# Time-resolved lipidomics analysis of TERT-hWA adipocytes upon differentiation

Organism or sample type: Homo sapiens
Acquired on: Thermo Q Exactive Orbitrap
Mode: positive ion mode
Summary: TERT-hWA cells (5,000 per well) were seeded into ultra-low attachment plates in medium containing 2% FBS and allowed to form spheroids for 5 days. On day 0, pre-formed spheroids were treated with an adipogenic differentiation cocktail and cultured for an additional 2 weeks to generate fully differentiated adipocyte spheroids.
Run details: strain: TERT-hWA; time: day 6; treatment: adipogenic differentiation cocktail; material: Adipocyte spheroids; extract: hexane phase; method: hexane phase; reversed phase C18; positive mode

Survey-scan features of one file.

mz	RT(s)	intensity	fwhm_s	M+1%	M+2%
389.3462	724	3.2e4	73	-	-
317.3054	727	3.1e4	51	-	-
534.4897	729	1.2e5	13	-	-
641.5129	729	1.2e5	22	50	-
636.5575	729	1.1e5	19	37	-
555.4187	729	8.0e4	11	-	-
562.5205	729	6.4e4	16	-	-
622.5421	729	6.1e4	11	-	-
489.3954	729	4.9e4	13	-	-
409.2722	729	3.5e4	51	-	-
490.4026	732	7.8e4	11	-	-
269.1364	732	4.5e4	118	-	-
478.1788	732	4.3e4	118	-	-
267.1208	732	3.8e4	107	-	-
699.7971	732	3.4e4	100	-	-
551.3898	735	7.2e4	13	-	-
549.4313	735	4.9e4	13	-	-
442.3030	735	4.7e4	118	-	-
455.3141	735	3.5e4	40	-	-
541.4514	735	3.4e4	13	-	-
422.2906	735	2.9e4	21	-	-
574.5415	738	5.7e4	13	-	-
260.1941	738	4.0e4	86	-	-
326.2690	738	2.5e4	16	-	-
553.4605	740	1.9e5	13	38	-
545.4577	740	1.3e5	16	-	-
432.2814	740	2.9e4	32	-	-
373.1398	743	3.5e4	27	-	-
567.8924	743	3.5e4	32	-	-
729.5645	743	2.9e4	16	-	-
317.1153	746	1.3e5	124	-	-
797.5126	746	5.4e4	21	-	-
267.1579	746	5.0e4	126	-	-
792.5573	746	4.3e4	21	-	-
352.1032	746	3.8e4	113	-	-
301.1621	746	3.6e4	21	-	-
652.5523	748	2.4e5	13	44	-
372.0665	748	2.1e5	126	-	-
657.5080	748	1.9e5	13	-	-
658.5112	748	1.4e5	19	22	-
271.0331	748	7.3e4	115	-	-
680.5831	748	6.9e4	11	-	-
350.9875	748	5.3e4	110	-	-
394.3019	748	4.6e4	115	-	-
391.1078	748	4.3e4	107	-	-
269.0746	748	3.4e4	40	-	-
284.1862	748	3.4e4	115	-	-
313.2354	748	2.8e4	29	-	-
551.5521	751	6.9e4	11	-	-
820.5872	751	6.0e4	29	61	-
557.4461	751	3.6e4	45	-	-
304.3003	751	3.2e4	19	-	-
626.5364	753	5.5e4	21	-	-
346.2228	753	3.4e4	110	-	-
678.5284	756	1.7e5	13	36	-
785.5702	756	1.2e5	21	60	-
792.6716	756	1.1e5	19	60	-
982.2590	756	1.0e5	13	93	96
654.5458	756	8.5e4	11	-	-
631.4923	756	6.8e4	21	-	-
376.0605	756	6.7e4	121	-	-
906.8268	756	3.7e4	35	-	-
604.5794	759	2.5e5	16	-	-
416.3741	759	1.8e5	124	31	-
766.6552	759	1.7e5	21	42	-
299.2580	759	1.5e5	16	-	-
597.4867	759	1.3e5	13	-	-
346.3332	759	1.0e5	11	-	-
625.5083	759	1.0e5	13	-	-
733.5388	759	9.1e4	16	50	-
588.5587	759	8.7e4	13	-	-
590.3978	759	8.6e4	502	44	-
1000.8187	759	7.7e4	11	-	-
334.3319	759	6.5e4	118	-	-
829.6536	759	5.4e4	13	-	-
286.2381	759	4.8e4	115	-	-
285.2984	759	4.2e4	118	-	-
429.2616	759	4.1e4	102	-	-
759.5571	762	1.3e5	16	44	-
566.5520	762	1.1e5	13	-	-
552.1976	762	5.6e4	121	-	-
448.3512	762	4.5e4	56	-	-
402.3586	762	4.0e4	54	-	-
330.3007	762	3.8e4	94	-	-
352.2484	762	3.7e4	62	-	-
280.1758	762	3.5e4	53	-	-
922.2915	764	7.4e4	11	-	-
299.1469	764	4.5e4	118	-	-
795.6112	764	4.5e4	11	-	-
313.1622	764	4.0e4	118	-	-
579.4182	767	2.4e5	16	37	-
448.2914	767	3.9e4	121	-	-
533.4581	769	2.2e5	13	-	-
329.2303	769	6.6e4	348	-	-
443.3350	769	4.3e4	43	-	-
775.5304	772	2.1e5	16	54	-
750.5605	772	1.4e5	83	53	-
790.6568	772	9.7e4	16	-	-
631.8101	772	5.8e4	348	-	-
285.2426	772	4.9e4	56	-	-
494.8308	772	4.6e4	96	-	-
326.3417	772	4.4e4	16	-	-
536.4761	775	1.6e5	13	-	-
604.5653	775	1.5e5	19	-	-
406.2807	775	1.4e5	279	-	-
1084.9310	775	1.1e5	13	-	-
752.7918	775	8.9e4	467	-	-
402.8250	775	7.6e4	928	-	-
896.7981	775	7.4e4	381	-	-
488.5037	775	7.3e4	29	-	-
276.1194	775	7.2e4	411	-	-
359.8593	775	6.9e4	432	-	-
456.2306	775	6.6e4	132	-	-
538.8006	775	6.4e4	772	-	-
504.8604	775	5.8e4	164	-	-
460.3063	775	5.8e4	166	-	-
400.2333	775	5.4e4	35	-	-
810.7498	775	5.4e4	24	-	-
548.6501	777	2.5e5	14	-	-
776.5614	777	2.1e5	11	-	-
781.5171	777	1.6e5	14	-	-
682.8072	777	1.4e5	970	-	-
618.5448	777	1.3e5	16	-	-
548.3492	777	1.2e5	11	-	-
1083.9296	777	8.8e4	19	-	-
393.2887	777	8.7e4	13	-	-
495.8346	777	7.9e4	440	-	-
436.8712	777	7.4e4	298	-	-
540.4801	777	6.0e4	16	-	-
296.2436	777	5.5e4	341	-	-
295.2268	777	5.0e4	153	-	-
328.3214	777	4.9e4	131	-	-
283.2261	777	4.7e4	32	-	-
964.7854	777	4.4e4	21	-	-
300.2536	777	3.3e4	21	-	-
623.5028	780	1.6e5	24	46	-
468.8156	780	6.6e4	502	-	-
270.9780	780	6.6e4	373	-	-
886.7691	780	5.6e4	137	-	-
332.8403	780	4.8e4	268	-	-
261.1312	780	4.8e4	80	-	-
371.8850	780	4.1e4	70	-	-
303.2895	780	3.7e4	27	-	-
1099.9022	783	7.7e4	19	94	-
536.8036	783	7.3e4	824	-	-
476.9058	783	4.8e4	230	-	-
414.1836	786	1.2e5	442	-	-
943.7368	786	9.5e4	32	71	-
569.3870	786	7.7e4	14	-	-
763.5549	786	6.0e4	83	-	-
375.2146	786	3.6e4	22	-	-
438.3494	788	7.0e4	362	-	-
710.5187	788	6.5e4	142	-	-
562.4856	788	4.5e4	11	-	-
301.1626	788	3.7e4	22	-	-
599.4650	791	2.2e5	14	-	-
594.5100	791	2.0e5	14	-	-
717.4506	791	1.7e5	16	-	-
600.4682	791	1.7e5	27	-	-
739.4333	791	1.2e5	11	-	-
622.5422	791	1.1e5	11	-	-
755.4077	791	8.8e4	11	-	-
615.4382	791	8.5e4	11	-	-
545.4590	791	3.6e4	11	-	-
738.5467	794	2.1e5	14	-	-
743.5018	794	1.5e5	14	58	-
766.5791	794	1.3e5	16	-	-
346.0098	794	3.9e4	19	-	-
258.2067	794	3.6e4	24	-	-
659.5006	797	1.2e5	13	42	-
759.4757	797	1.1e5	11	-	-
767.6202	797	5.2e4	38	-	-
666.6051	797	5.0e4	11	-	-
278.1319	797	3.7e4	16	-	-
293.2098	797	3.0e4	43	-	-
652.6727	799	1.6e5	16	45	-
596.6097	799	9.0e4	16	-	-
624.6419	799	7.0e4	27	-	-
639.6597	799	6.1e4	22	-	-
470.8128	799	6.1e4	437	-	-
667.5280	802	1.2e5	13	-	-
662.5733	802	9.1e4	11	-	-
334.3319	802	5.6e4	241	-	-
429.3196	802	4.1e4	16	-	-
265.1804	802	3.7e4	51	-	-
818.1898	805	1.9e5	19	76	64
633.4863	805	1.5e5	16	34	-
359.2544	805	6.0e4	182	-	-
391.1076	805	4.6e4	59	-	-
462.1474	805	3.7e4	27	-	-
783.5339	807	7.4e4	16	-	-
778.5776	807	7.0e4	19	-	-
806.6100	807	4.6e4	11	-	-
324.2374	807	3.6e4	40	-	-
575.4914	807	3.4e4	19	-	-
583.4500	810	9.5e4	16	-	-
813.6588	810	4.8e4	11	-	-
356.3892	810	4.5e4	153	-	-
385.2355	810	3.9e4	54	-	-
304.3004	810	3.7e4	35	-	-
586.5417	813	1.2e5	13	-	-
267.1208	813	3.7e4	43	-	-
685.5392	815	1.1e5	27	42	-
680.5836	815	1.0e5	32	54	-
311.1472	815	4.2e4	43	-	-
448.2919	815	3.7e4	16	-	-
286.2745	815	3.6e4	27	-	-
265.1423	815	3.5e4	21	-	-
726.2876	818	1.7e5	13	59	49
1057.2795	818	9.1e4	11	97	67
1056.2790	818	8.1e4	11	-	-
329.1579	818	3.3e4	21	-	-
575.3167	821	9.5e4	11	-	-
442.3031	821	5.8e4	64	-	-
376.0605	823	6.5e4	303	-	-
316.2122	823	3.8e4	21	-	-
480.1586	823	3.6e4	24	-	-
668.5969	826	9.0e4	11	-	-
706.5991	826	4.5e4	16	-	-
342.3006	826	4.2e4	46	-	-
381.3416	826	3.7e4	27	-	-
544.8938	826	3.0e4	27	-	-
326.3422	829	3.5e4	43	-	-
708.6140	829	3.5e4	16	-	-
295.1520	829	3.3e4	24	-	-
289.1415	829	3.3e4	35	-	-
489.8772	829	3.1e4	16	-	-
792.6724	831	2.5e5	24	54	-
820.7035	831	6.6e4	27	-	-
280.2123	831	3.9e4	80	-	-
468.8910	831	3.3e4	21	-	-
804.5941	834	1.4e5	13	60	-
813.6014	834	8.3e4	24	52	-
776.5628	834	7.3e4	11	-	-
258.1705	834	4.4e4	75	-	-
840.6785	834	4.0e4	11	-	-
337.2352	834	3.7e4	37	-	-
283.1514	834	3.5e4	32	-	-
675.4971	837	1.6e5	13	-	-
682.5998	837	1.5e5	13	-	-
787.5859	837	1.1e5	24	51	-
368.8719	837	4.1e4	64	-	-
253.1422	837	3.7e4	32	-	-
312.2531	839	4.4e4	62	-	-
797.5149	842	6.2e4	11	-	-
628.5534	842	5.9e4	13	-	-
745.5972	845	1.4e5	24	47	-
295.2121	845	4.6e4	153	-	-
455.3143	845	4.4e4	54	-	-
761.5714	845	4.3e4	13	-	-
328.3215	845	4.3e4	139	-	-
820.5883	845	4.2e4	11	-	-
740.6418	847	1.4e5	21	45	-
783.5332	847	1.0e5	11	-	-
332.2798	847	9.3e4	1308	-	-
799.5079	847	8.7e4	13	-	-
399.1787	847	5.1e4	214	-	-
497.2593	847	3.9e4	32	-	-
271.0332	850	8.5e4	219	-	-
777.8136	850	6.0e4	456	-	-
456.2307	850	5.9e4	198	-	-
308.2072	850	4.3e4	217	-	-
352.2337	850	4.0e4	72	-	-
541.4508	850	3.9e4	46	-	-
400.9034	850	3.7e4	61	-	-
303.2898	850	3.4e4	56	-	-
258.2068	850	3.3e4	59	-	-
286.2017	850	3.2e4	21	-	-
464.3744	853	2.1e5	1303	34	-
772.5573	853	1.4e5	11	-	-
777.5114	853	8.8e4	11	-	-
400.8280	853	7.8e4	502	-	-
860.7331	853	7.0e4	19	-	-
687.4413	853	6.6e4	27	-	-
450.3583	853	5.2e4	147	-	-
288.2173	853	5.1e4	357	-	-
288.1808	853	5.1e4	238	-	-
332.9160	853	4.8e4	316	-	-
639.6585	853	4.3e4	11	-	-
422.2905	853	4.2e4	46	-	-
389.3462	853	4.2e4	35	-	-
285.2427	853	4.1e4	24	-	-
332.9996	853	4.1e4	62	-	-
259.2057	853	3.8e4	19	-	-
351.0998	855	2.1e5	300	28	-
317.1153	855	1.9e5	303	23	-
276.8788	855	7.4e4	958	-	-
563.8221	855	5.9e4	432	-	-
766.5811	855	5.3e4	13	-	-
286.2381	855	5.3e4	300	-	-
736.5438	855	5.3e4	110	-	-
557.4467	855	4.2e4	67	-	-
886.7719	855	4.1e4	102	-	-
740.7650	855	3.9e4	83	-	-
504.8588	855	3.8e4	24	-	-
346.0099	855	3.6e4	37	-	-
365.3462	855	3.6e4	27	-	-
544.4739	858	2.0e5	13	40	-
572.5044	858	1.2e5	11	-	-
565.4041	858	9.0e4	11	-	-
285.2984	858	4.5e4	166	-	-
567.8923	858	4.3e4	155	-	-
513.3720	858	4.1e4	21	-	-
400.2337	858	3.8e4	62	-	-
283.1755	858	3.6e4	43	-	-
278.2694	861	3.7e4	64	-	-
529.4629	863	1.1e5	22	-	-
597.4655	863	8.7e4	11	-	-
402.3584	863	4.1e4	139	-	-
342.3007	863	3.6e4	54	-	-
896.6205	866	2.3e5	14	69	-
851.5615	866	1.4e5	14	61	-
889.5181	866	1.3e5	11	-	-
784.6453	866	1.1e5	11	-	-
272.2225	866	4.7e4	161	-	-
787.8431	866	3.9e4	80	-	-
274.1647	866	3.7e4	13	-	-
924.6512	869	5.8e4	11	-	-
434.7811	869	4.3e4	99	-	-
264.9287	871	8.3e4	795	-	-
1132.2967	871	7.4e4	11	-	-
798.6277	871	7.0e4	11	-	-
1130.2980	871	6.4e4	11	-	-
792.5933	874	1.4e5	13	54	-
316.2122	874	3.6e4	16	-	-
836.7346	877	2.4e5	16	58	-
857.6638	877	6.9e4	11	-	-
825.6596	877	5.0e4	11	-	-
820.7040	877	4.7e4	13	-	-
271.2271	877	4.3e4	48	-	-
330.3006	877	3.4e4	83	-	-
283.1515	882	4.2e4	24	-	-
799.6442	885	5.1e4	13	-	-
794.6885	885	5.1e4	16	-	-
815.6753	885	4.9e4	13	-	-
400.9032	885	3.9e4	62	-	-
280.1758	885	3.5e4	29	-	-
429.8443	885	3.2e4	13	-	-
708.6149	887	1.6e5	35	46	-
713.5703	887	1.3e5	40	47	-
839.6748	887	1.3e5	40	53	-
834.7197	887	9.1e4	54	61	-
800.3066	887	8.6e4	13	-	-
800.6433	887	5.0e4	21	-	-
482.2883	887	3.4e4	51	-	-
645.5439	890	1.1e5	16	-	-
640.5888	890	9.1e4	13	-	-
694.7196	890	7.8e4	19	-	-
865.6901	890	7.7e4	67	-	-
631.5549	890	7.0e4	19	-	-
619.5283	898	2.1e5	16	39	-
755.5603	898	9.2e4	19	-	-
614.5731	898	8.1e4	11	-	-
762.6617	898	6.1e4	11	-	-
429.3195	898	4.4e4	120	-	-
283.2261	901	3.8e4	91	-	-
421.8892	901	3.6e4	48	-	-
687.5548	903	2.4e5	24	47	-
670.6123	903	2.3e5	16	48	-
648.6303	903	2.0e5	16	46	-
849.5472	903	1.5e5	13	61	-
367.2273	903	1.1e5	16	-	-
703.5280	903	8.5e4	19	-	-
950.6674	903	7.2e4	11	-	-
710.6304	903	7.0e4	21	-	-
489.3949	903	5.8e4	13	-	-
488.9563	903	3.5e4	48	-	-
470.2464	903	3.4e4	19	-	-
772.6461	906	8.7e4	13	-	-
563.5238	906	5.0e4	16	-	-
381.3413	906	4.0e4	19	-	-
384.3477	906	3.9e4	75	-	-
346.2228	906	3.6e4	27	-	-
274.1648	906	3.3e4	24	-	-
448.2915	906	3.2e4	21	-	-
600.5367	909	1.1e5	11	-	-
304.3003	909	4.1e4	67	-	-
256.0796	909	3.3e4	19	-	-
280.2123	909	3.2e4	56	-	-
572.5052	911	2.5e5	16	48	-
593.4342	911	1.6e5	11	-	-
529.4627	911	8.7e4	19	-	-
265.1422	911	4.1e4	94	-	-
312.2531	911	4.1e4	75	-	-
760.6460	914	5.4e4	13	-	-
794.6882	914	4.8e4	19	-	-
481.2850	917	1.1e5	308	-	-
277.2165	917	9.7e4	16	-	-
799.6435	917	5.3e4	22	-	-
337.2352	917	4.5e4	153	-	-
783.5335	919	1.9e5	14	52	-
799.5076	919	1.3e5	14	51	-
258.1705	919	4.0e4	27	-	-
327.1421	919	4.0e4	22	-	-
332.9997	919	3.3e4	16	-	-
722.6308	922	1.2e5	14	-	-
727.5864	922	1.1e5	14	-	-
480.1588	922	4.0e4	27	-	-
422.2906	922	3.4e4	43	-	-
656.5837	928	8.9e4	22	-	-
